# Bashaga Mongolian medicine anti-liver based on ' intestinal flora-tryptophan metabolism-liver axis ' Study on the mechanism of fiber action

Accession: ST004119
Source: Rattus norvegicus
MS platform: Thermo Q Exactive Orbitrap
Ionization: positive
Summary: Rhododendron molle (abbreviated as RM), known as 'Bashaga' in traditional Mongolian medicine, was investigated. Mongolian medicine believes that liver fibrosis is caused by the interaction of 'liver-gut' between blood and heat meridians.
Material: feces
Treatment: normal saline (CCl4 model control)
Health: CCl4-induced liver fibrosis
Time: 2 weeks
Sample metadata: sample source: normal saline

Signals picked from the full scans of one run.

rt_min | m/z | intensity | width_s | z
8.61 | 411.3628 | 6.7e5 | 11 | 1
8.61 | 163.1482 | 6.6e5 | 9 | -
8.61 | 203.1796 | 6.3e5 | 9 | -
8.61 | 473.3630 | 6.2e5 | 9 | -
8.61 | 496.3790 | 5.9e5 | 6 | -
8.61 | 501.3559 | 5.7e5 | 6 | -
8.61 | 542.4268 | 5.0e5 | 6 | -
8.61 | 201.1638 | 4.7e5 | 9 | -
8.61 | 228.2326 | 4.1e5 | 11 | -
8.61 | 679.4752 | 3.9e5 | 6 | -
8.61 | 275.2006 | 3.8e5 | 13 | -
8.61 | 689.4004 | 3.8e5 | 65 | -
8.61 | 629.4751 | 3.7e5 | 6 | 1
8.61 | 161.1326 | 3.6e5 | 11 | -
8.61 | 503.3351 | 3.2e5 | 13 | -
8.61 | 145.1014 | 3.1e5 | 9 | -
8.61 | 149.0963 | 2.8e5 | 20 | -
8.61 | 133.1014 | 2.8e5 | 9 | -
8.61 | 231.1746 | 2.8e5 | 6 | -
8.61 | 187.1485 | 2.8e5 | 13 | -
8.61 | 173.1327 | 2.7e5 | 11 | -
8.61 | 117.9599 | 2.6e5 | 191 | -
8.61 | 645.4333 | 2.6e5 | 13 | -
8.61 | 303.2321 | 2.5e5 | 6 | -
8.61 | 395.2405 | 2.4e5 | 15 | -
8.61 | 429.3735 | 2.2e5 | 30 | -
8.61 | 499.3766 | 2.1e5 | 11 | -
8.61 | 195.1384 | 2.0e5 | 9 | -
8.61 | 797.4189 | 1.8e5 | 24 | -
8.61 | 790.5151 | 1.8e5 | 15 | 2
8.61 | 768.5021 | 1.8e5 | 24 | -
8.61 | 465.1655 | 1.7e5 | 34 | -
8.61 | 528.3171 | 1.5e5 | 24 | -
8.61 | 151.1119 | 1.5e5 | 9 | -
8.61 | 388.2228 | 1.4e5 | 24 | -
8.61 | 182.0225 | 1.4e5 | 22 | -
8.61 | 512.7909 | 1.4e5 | 28 | -
8.61 | 834.5403 | 1.3e5 | 22 | -
8.61 | 329.1574 | 1.2e5 | 35 | -
8.61 | 116.1438 | 1.2e5 | 57 | -
8.61 | 603.3645 | 1.1e5 | 20 | -
8.61 | 512.4164 | 1.0e5 | 33 | -
8.65 | 109.0229 | 2.0e6 | 9 | 1
8.65 | 196.0171 | 1.9e6 | 9 | -
8.65 | 199.9881 | 1.8e6 | 9 | -
8.65 | 441.3369 | 1.8e6 | 9 | 1
8.65 | 152.9951 | 1.7e6 | 9 | -
8.65 | 171.9931 | 1.6e6 | 9 | -
8.65 | 128.9510 | 1.6e6 | 9 | -
8.65 | 158.9615 | 1.5e6 | 11 | -
8.65 | 205.0173 | 1.4e6 | 9 | -
8.65 | 153.0111 | 1.3e6 | 9 | -
8.65 | 111.9848 | 1.1e6 | 11 | -
8.65 | 141.9588 | 1.0e6 | 9 | -
8.65 | 178.9909 | 9.9e5 | 9 | -
8.65 | 357.2788 | 9.7e5 | 11 | -
8.65 | 483.3449 | 9.3e5 | 11 | -
8.65 | 282.9105 | 7.6e5 | 9 | -
8.65 | 166.9909 | 7.4e5 | 9 | -
8.65 | 201.9759 | 6.9e5 | 89 | -
8.65 | 130.5335 | 6.3e5 | 13 | -
8.65 | 172.9565 | 6.2e5 | 9 | -
8.65 | 112.5200 | 5.6e5 | 59 | -
8.65 | 155.9908 | 5.4e5 | 11 | -
8.65 | 111.9687 | 4.7e5 | 9 | -
8.65 | 108.0233 | 4.7e5 | 13 | -
8.65 | 180.9900 | 4.5e5 | 17 | -
8.65 | 423.3262 | 4.5e5 | 9 | 1
8.65 | 354.9320 | 3.7e5 | 11 | 3
8.65 | 482.4574 | 3.5e5 | 9 | -
8.65 | 166.9833 | 3.3e5 | 15 | -
8.65 | 140.9514 | 3.1e5 | 17 | -
8.65 | 181.9780 | 3.0e5 | 13 | -
8.65 | 130.5219 | 2.8e5 | 54 | -
8.65 | 125.9645 | 2.8e5 | 13 | -
8.65 | 193.0067 | 2.6e5 | 24 | -
8.65 | 243.0025 | 2.4e5 | 37 | -
8.65 | 345.7059 | 2.3e5 | 37 | -
8.65 | 160.9838 | 2.0e5 | 111 | -
8.65 | 181.9884 | 2.0e5 | 46 | -
8.65 | 661.4619 | 2.0e5 | 11 | -
8.65 | 373.2736 | 1.9e5 | 22 | -
8.65 | 213.9830 | 1.9e5 | 17 | -
8.65 | 812.5287 | 1.6e5 | 20 | -
8.65 | 248.1495 | 1.6e5 | 15 | -
8.65 | 413.3053 | 1.6e5 | 13 | -
8.65 | 600.4680 | 1.4e5 | 17 | -
8.65 | 587.3833 | 1.4e5 | 13 | -
8.65 | 200.2533 | 1.3e5 | 20 | -
8.65 | 267.9784 | 1.2e5 | 24 | -
8.65 | 145.9856 | 1.2e5 | 22 | -
8.65 | 216.2325 | 1.1e5 | 39 | -
8.68 | 644.4574 | 1.1e6 | 9 | -
8.68 | 498.4008 | 4.2e5 | 9 | -
8.68 | 453.2981 | 2.6e5 | 13 | -
8.68 | 806.4881 | 1.6e5 | 37 | -
8.68 | 426.2337 | 1.4e5 | 17 | -
8.72 | 377.2694 | 5.5e5 | 15 | -
8.72 | 133.5302 | 3.1e5 | 57 | -
8.72 | 133.0331 | 2.4e5 | 39 | -
8.72 | 418.2693 | 2.0e5 | 54 | -
8.72 | 200.2213 | 1.5e5 | 37 | -
8.76 | 600.4319 | 1.4e6 | 11 | 1
8.76 | 335.2580 | 1.3e6 | 6 | -
8.76 | 261.2216 | 1.2e6 | 9 | -
8.76 | 467.2409 | 1.1e6 | 9 | -
8.76 | 403.2462 | 8.8e5 | 28 | -
8.76 | 112.5200 | 6.3e5 | 39 | -
8.76 | 349.2951 | 5.3e5 | 9 | -
8.76 | 443.3164 | 5.0e5 | 11 | -
8.76 | 344.2798 | 5.0e5 | 13 | -
8.76 | 617.4352 | 4.6e5 | 9 | -
8.76 | 293.2111 | 4.6e5 | 13 | -
8.76 | 327.2513 | 4.5e5 | 13 | -
8.76 | 325.2377 | 4.2e5 | 9 | -
8.76 | 243.2109 | 3.7e5 | 21 | -
8.76 | 165.9910 | 1.8e5 | 47 | -
8.76 | 162.1126 | 1.4e5 | 54 | -
8.76 | 111.0167 | 1.3e5 | 50 | -
8.79 | 199.1695 | 2.0e6 | 11 | -
8.79 | 227.2007 | 2.0e6 | 11 | -
8.79 | 163.1483 | 1.9e6 | 9 | -
8.79 | 213.1850 | 1.8e6 | 11 | -
8.79 | 167.1433 | 1.8e6 | 11 | -
8.79 | 209.1901 | 1.8e6 | 11 | -
8.79 | 149.1327 | 1.7e6 | 9 | -
8.79 | 153.1276 | 1.7e6 | 13 | -
8.79 | 191.1796 | 1.6e6 | 11 | -
8.79 | 185.1539 | 1.6e6 | 11 | -
8.79 | 181.1589 | 1.5e6 | 9 | -
8.79 | 118.0655 | 1.5e6 | 11 | -
8.79 | 135.1170 | 1.5e6 | 9 | -
8.79 | 171.1381 | 1.4e6 | 9 | -
8.79 | 396.2047 | 1.3e6 | 13 | -
8.79 | 157.1225 | 1.1e6 | 13 | -
8.79 | 139.1119 | 1.1e6 | 13 | -
8.79 | 285.2424 | 9.2e5 | 11 | -
8.79 | 241.2163 | 8.4e5 | 13 | -
8.79 | 345.2379 | 8.2e5 | 6 | -
8.79 | 143.1068 | 8.1e5 | 6 | -
8.79 | 541.3350 | 7.8e5 | 15 | -
8.79 | 374.2252 | 7.7e5 | 56 | -
8.79 | 372.2899 | 7.5e5 | 9 | -
8.79 | 437.2456 | 7.1e5 | 13 | -
8.79 | 223.2058 | 6.8e5 | 11 | -
8.79 | 125.0964 | 6.8e5 | 13 | -
8.79 | 365.3208 | 6.7e5 | 9 | -
8.79 | 437.2217 | 6.6e5 | 15 | -
8.79 | 378.2094 | 6.4e5 | 15 | -
8.79 | 205.1952 | 6.3e5 | 9 | -
8.79 | 595.4217 | 5.4e5 | 6 | 2
8.79 | 411.3261 | 5.0e5 | 13 | -
8.79 | 291.2320 | 4.9e5 | 13 | -
8.79 | 307.2271 | 4.6e5 | 15 | -
8.79 | 498.1455 | 4.5e5 | 9 | -
8.79 | 109.1017 | 4.4e5 | 11 | -
8.79 | 395.2232 | 4.4e5 | 9 | -
8.79 | 380.2095 | 4.1e5 | 9 | -
8.79 | 193.1590 | 4.0e5 | 19 | -
8.79 | 366.3226 | 3.7e5 | 9 | -
8.79 | 107.0860 | 3.6e5 | 15 | -
8.79 | 639.4858 | 3.6e5 | 6 | -
8.79 | 123.1172 | 3.5e5 | 11 | -
8.79 | 832.5262 | 3.2e5 | 19 | -
8.79 | 413.3783 | 3.1e5 | 22 | -
8.79 | 395.3677 | 3.1e5 | 13 | -
8.79 | 381.3153 | 3.1e5 | 11 | -
8.79 | 137.1326 | 3.0e5 | 15 | -
8.79 | 425.3049 | 2.6e5 | 13 | -
8.79 | 447.3468 | 2.5e5 | 26 | -
8.79 | 446.2643 | 2.0e5 | 64 | -
8.79 | 235.2058 | 1.8e5 | 13 | -
8.79 | 354.3730 | 1.6e5 | 9 | -
8.83 | 407.3312 | 1.4e6 | 9 | -
8.83 | 573.4088 | 1.1e6 | 9 | 2
8.83 | 427.3211 | 1.0e6 | 9 | -
8.83 | 481.2931 | 1.0e6 | 9 | -
8.83 | 443.3527 | 8.9e5 | 9 | -
8.83 | 217.1953 | 8.8e5 | 13 | -
8.83 | 429.3188 | 8.6e5 | 6 | -
8.83 | 189.1640 | 8.4e5 | 13 | -
8.83 | 121.1016 | 7.9e5 | 11 | -
8.83 | 247.2058 | 5.0e5 | 22 | -
8.83 | 497.3610 | 4.7e5 | 11 | -
8.83 | 161.1326 | 4.2e5 | 11 | -
8.83 | 259.2056 | 3.7e5 | 9 | -
8.83 | 133.1014 | 3.7e5 | 13 | -
8.83 | 629.4750 | 3.4e5 | 15 | -
8.83 | 349.2352 | 3.3e5 | 13 | -
8.83 | 531.3665 | 3.2e5 | 11 | -
8.83 | 444.3224 | 3.2e5 | 9 | -
8.83 | 205.1589 | 3.1e5 | 13 | -
8.83 | 647.4489 | 3.1e5 | 13 | -
8.83 | 173.1327 | 2.7e5 | 11 | -
8.83 | 227.1795 | 2.5e5 | 9 | -
8.83 | 159.1170 | 2.4e5 | 13 | -
8.83 | 491.3738 | 1.5e5 | 17 | -
8.83 | 492.3777 | 1.1e5 | 17 | -
8.83 | 572.3643 | 1.0e5 | 30 | -
8.86 | 556.4057 | 1.9e6 | 9 | 1
8.86 | 349.2739 | 1.4e6 | 13 | -
8.86 | 551.3952 | 1.1e6 | 9 | 2
8.86 | 245.1902 | 9.3e5 | 9 | -
8.86 | 203.1796 | 8.4e5 | 11 | -
8.86 | 357.2789 | 8.3e5 | 11 | -
8.86 | 331.2632 | 7.1e5 | 9 | -
8.86 | 200.2278 | 6.9e5 | 73 | -
8.86 | 201.1639 | 6.8e5 | 11 | -
8.86 | 175.1483 | 5.9e5 | 11 | -
8.86 | 215.1796 | 4.8e5 | 11 | -
8.86 | 233.1900 | 4.6e5 | 11 | -
8.86 | 675.5405 | 4.1e5 | 19 | -
8.86 | 553.8737 | 4.0e5 | 6 | -
8.86 | 375.2898 | 3.9e5 | 6 | -
8.86 | 229.1952 | 3.6e5 | 13 | -
8.86 | 221.1903 | 3.1e5 | 17 | -
8.86 | 130.1542 | 2.7e5 | 50 | -
8.86 | 465.2979 | 2.7e5 | 15 | -
8.86 | 119.0859 | 2.7e5 | 21 | -
8.86 | 468.3832 | 2.3e5 | 9 | -
8.86 | 217.1590 | 1.7e5 | 9 | -
8.86 | 728.4066 | 1.3e5 | 26 | -
8.86 | 547.2729 | 1.2e5 | 39 | -
8.90 | 833.4796 | 3.7e5 | 21 | -
8.90 | 374.7268 | 3.3e5 | 63 | -
8.90 | 336.2381 | 1.8e5 | 87 | -
8.94 | 529.3825 | 1.4e6 | 9 | 2
8.94 | 347.2945 | 1.3e6 | 11 | -
8.94 | 405.2998 | 6.3e5 | 13 | -
8.94 | 593.3325 | 5.7e5 | 13 | -
8.94 | 224.0563 | 2.8e5 | 11 | -
8.94 | 174.1490 | 2.0e5 | 95 | -
8.94 | 891.5744 | 1.7e5 | 26 | -
8.94 | 330.3002 | 1.6e5 | 37 | -
8.97 | 607.4545 | 9.7e5 | 7 | -
8.97 | 509.8470 | 7.3e5 | 9 | -
8.97 | 263.1577 | 7.0e5 | 7 | -
8.97 | 201.2351 | 2.9e5 | 52 | -
8.97 | 401.3418 | 2.0e5 | 15 | -
8.97 | 391.2838 | 1.1e5 | 15 | -
8.97 | 116.1074 | 1.1e5 | 11 | -
9.01 | 487.8341 | 1.0e6 | 6 | 2
9.01 | 389.2685 | 6.4e5 | 13 | -
9.01 | 473.3089 | 5.5e5 | 9 | -
9.01 | 310.2741 | 4.1e5 | 15 | -
9.01 | 407.3158 | 3.6e5 | 9 | -
9.01 | 546.3534 | 3.6e5 | 9 | -
9.01 | 185.0077 | 2.3e5 | 44 | -
9.01 | 869.5613 | 2.3e5 | 15 | 2
9.01 | 130.1635 | 2.1e5 | 111 | -
9.01 | 417.2439 | 2.0e5 | 24 | -
9.01 | 556.4423 | 1.9e5 | 17 | -
9.01 | 229.2722 | 1.7e5 | 15 | -
9.01 | 490.3103 | 1.7e5 | 17 | -
9.01 | 147.1211 | 1.4e5 | 111 | -
9.01 | 101.5093 | 1.3e5 | 11 | -
9.01 | 400.3290 | 1.2e5 | 11 | -
9.05 | 428.1523 | 2.0e6 | 13 | 1
9.05 | 465.8208 | 1.4e6 | 6 | -
9.05 | 371.2947 | 8.9e5 | 6 | -
9.05 | 293.2475 | 8.5e5 | 11 | -
9.05 | 454.8298 | 8.5e5 | 8 | -
9.05 | 908.6518 | 8.4e5 | 8 | 1
9.05 | 432.1458 | 6.4e5 | 24 | -
9.05 | 441.2617 | 3.6e5 | 15 | -
9.05 | 825.5359 | 2.6e5 | 15 | 2
9.05 | 759.4972 | 2.4e5 | 40 | -
9.05 | 541.8122 | 1.7e5 | 11 | -
9.05 | 412.2544 | 1.7e5 | 53 | -
9.05 | 828.0138 | 1.5e5 | 11 | 2
9.05 | 325.9373 | 1.5e5 | 13 | -
9.05 | 913.5895 | 1.3e5 | 13 | -
9.05 | 421.3170 | 1.1e5 | 11 | -
9.08 | 484.4727 | 8.2e5 | 13 | -
9.08 | 782.0116 | 1.8e5 | 21 | -
9.08 | 413.3414 | 1.6e5 | 17 | -
9.08 | 355.2632 | 1.3e5 | 13 | -
9.11 | 309.2425 | 1.6e6 | 8 | -
9.11 | 864.6254 | 1.6e6 | 8 | -
9.11 | 443.8075 | 1.4e6 | 8 | 2
9.11 | 347.2195 | 1.3e6 | 11 | -
9.11 | 277.2164 | 1.1e6 | 8 | -
9.11 | 432.8164 | 8.7e5 | 8 | -
9.11 | 200.2249 | 3.0e5 | 13 | -
9.11 | 200.2527 | 2.0e5 | 13 | -
9.11 | 199.9881 | 1.3e5 | 17 | -
9.11 | 130.5219 | 1.3e5 | 13 | -
9.15 | 396.2044 | 1.5e6 | 9 | -
9.15 | 411.3259 | 1.1e6 | 9 | 1
9.15 | 245.2263 | 9.5e5 | 13 | -
9.15 | 321.2403 | 9.5e5 | 7 | -
9.15 | 421.7942 | 7.3e5 | 13 | -
9.15 | 825.5537 | 6.0e5 | 8 | -
9.15 | 359.2015 | 3.6e5 | 19 | -
9.15 | 847.5492 | 2.9e5 | 28 | 2
9.15 | 803.5227 | 2.7e5 | 19 | 2
9.15 | 179.1434 | 2.6e5 | 8 | -
9.15 | 311.2579 | 1.8e5 | 31 | -
9.15 | 737.9860 | 1.2e5 | 13 | -
9.15 | 167.9863 | 1.1e5 | 17 | -
9.15 | 377.2630 | 1.1e5 | 13 | -
9.19 | 355.2819 | 1.3e6 | 11 | -
9.19 | 385.2560 | 9.7e5 | 8 | -
9.19 | 307.2268 | 9.2e5 | 11 | -
9.19 | 781.5297 | 8.2e5 | 9 | -
9.19 | 432.2672 | 7.6e5 | 57 | 2
9.19 | 497.3602 | 7.4e5 | 17 | -
9.22 | 109.1017 | 2.0e6 | 9 | -
9.22 | 318.6948 | 2.0e6 | 11 | -
9.22 | 501.3396 | 1.9e6 | 9 | 1
9.22 | 135.1170 | 1.9e6 | 9 | -
9.22 | 193.1589 | 1.8e6 | 9 | -
9.22 | 234.1983 | 1.8e6 | 9 | -
9.22 | 159.1170 | 1.6e6 | 9 | -
9.22 | 118.0655 | 1.6e6 | 11 | -
9.22 | 275.2370 | 1.6e6 | 9 | -
9.22 | 737.5027 | 1.6e6 | 6 | -
9.22 | 145.1014 | 1.5e6 | 9 | -
9.22 | 257.1901 | 1.5e6 | 6 | -
9.22 | 285.2213 | 1.5e6 | 6 | -
9.22 | 243.1745 | 1.4e6 | 6 | -
9.22 | 231.1745 | 1.4e6 | 6 | -
9.22 | 259.2057 | 1.4e6 | 13 | -
9.22 | 119.0859 | 1.4e6 | 9 | -
9.22 | 205.1952 | 1.3e6 | 9 | -
9.22 | 121.1015 | 1.3e6 | 9 | -
9.22 | 257.2263 | 1.2e6 | 9 | -
9.22 | 235.2060 | 1.2e6 | 9 | -
9.22 | 329.2837 | 1.1e6 | 6 | -
9.22 | 510.4886 | 1.1e6 | 9 | -
9.22 | 243.2107 | 1.1e6 | 9 | -
9.22 | 313.2524 | 1.1e6 | 6 | -
9.22 | 173.1327 | 1.1e6 | 9 | -
9.22 | 110.3418 | 1.0e6 | 6 | -
9.22 | 123.1171 | 1.0e6 | 9 | -
9.22 | 261.2214 | 9.9e5 | 9 | -
9.22 | 602.3360 | 9.7e5 | 6 | -
9.22 | 469.3293 | 9.6e5 | 15 | 1
9.22 | 231.2109 | 9.0e5 | 6 | -
9.22 | 393.3516 | 9.0e5 | 9 | -
9.22 | 131.0858 | 8.6e5 | 6 | -
9.22 | 174.9569 | 8.0e5 | 9 | -
9.22 | 508.3578 | 7.9e5 | 6 | -
9.22 | 107.0860 | 7.4e5 | 6 | -
9.22 | 381.3153 | 7.4e5 | 6 | -
9.22 | 241.1951 | 7.2e5 | 6 | -
9.22 | 273.2212 | 7.2e5 | 6 | -
9.22 | 283.2419 | 7.1e5 | 6 | -
9.22 | 311.2732 | 6.2e5 | 6 | -
9.22 | 531.3658 | 6.2e5 | 9 | -
9.22 | 629.4392 | 6.0e5 | 11 | -
9.22 | 341.2843 | 5.7e5 | 6 | -
9.22 | 151.1120 | 5.6e5 | 9 | -
9.22 | 716.5274 | 5.5e5 | 6 | -
9.22 | 369.3155 | 5.5e5 | 6 | -
9.22 | 399.3262 | 5.4e5 | 13 | -
9.22 | 215.9834 | 5.3e5 | 11 | -
9.22 | 299.2375 | 5.1e5 | 9 | -
9.22 | 629.4750 | 4.9e5 | 11 | 1
9.22 | 271.2421 | 4.9e5 | 8 | -
9.22 | 459.3458 | 4.9e5 | 11 | -
9.22 | 179.1796 | 4.8e5 | 9 | -
9.22 | 139.1119 | 4.8e5 | 9 | -
9.22 | 275.2005 | 4.2e5 | 15 | -
9.22 | 645.4318 | 4.1e5 | 11 | -
9.22 | 165.1276 | 3.8e5 | 11 | -
9.22 | 427.3203 | 3.7e5 | 11 | -
9.22 | 137.1326 | 3.6e5 | 9 | -
9.22 | 142.9869 | 3.2e5 | 88 | -
9.22 | 447.3465 | 3.0e5 | 9 | -
9.22 | 659.4489 | 1.5e5 | 11 | -
9.26 | 430.1489 | 1.7e6 | 8 | -
9.26 | 110.5221 | 6.0e5 | 11 | -
9.26 | 130.1541 | 2.7e5 | 34 | -
9.26 | 132.0810 | 2.2e5 | 8 | -
9.29 | 428.1521 | 1.6e6 | 6 | -
9.29 | 693.4750 | 1.3e6 | 6 | 1
9.29 | 336.2744 | 8.7e5 | 9 | -
9.29 | 501.3560 | 8.0e5 | 11 | -
9.29 | 499.3237 | 6.7e5 | 9 | -
9.29 | 746.5256 | 5.6e5 | 6 | -
9.29 | 403.2841 | 4.8e5 | 8 | -
9.29 | 403.7478 | 4.2e5 | 64 | -
9.33 | 300.2615 | 1.6e6 | 8 | -
9.33 | 340.2848 | 1.1e6 | 8 | -
9.33 | 550.3872 | 9.5e5 | 10 | -
9.33 | 403.3572 | 7.4e5 | 6 | -
9.33 | 649.4490 | 7.0e5 | 10 | 1
9.33 | 225.2213 | 4.9e5 | 6 | -
9.33 | 429.3363 | 4.4e5 | 14 | -
9.33 | 123.0794 | 4.3e5 | 8 | -
9.33 | 627.4680 | 3.4e5 | 8 | -
9.36 | 255.2320 | 1.3e6 | 12 | -
9.36 | 280.2636 | 1.2e6 | 10 | 1
9.36 | 287.2581 | 1.2e6 | 6 | -
9.36 | 702.4994 | 7.2e5 | 8 | -
9.36 | 373.3103 | 6.9e5 | 12 | -
9.36 | 583.4417 | 5.2e5 | 8 | -
9.36 | 775.4375 | 3.7e5 | 27 | 1
9.36 | 498.4883 | 2.7e5 | 10 | -
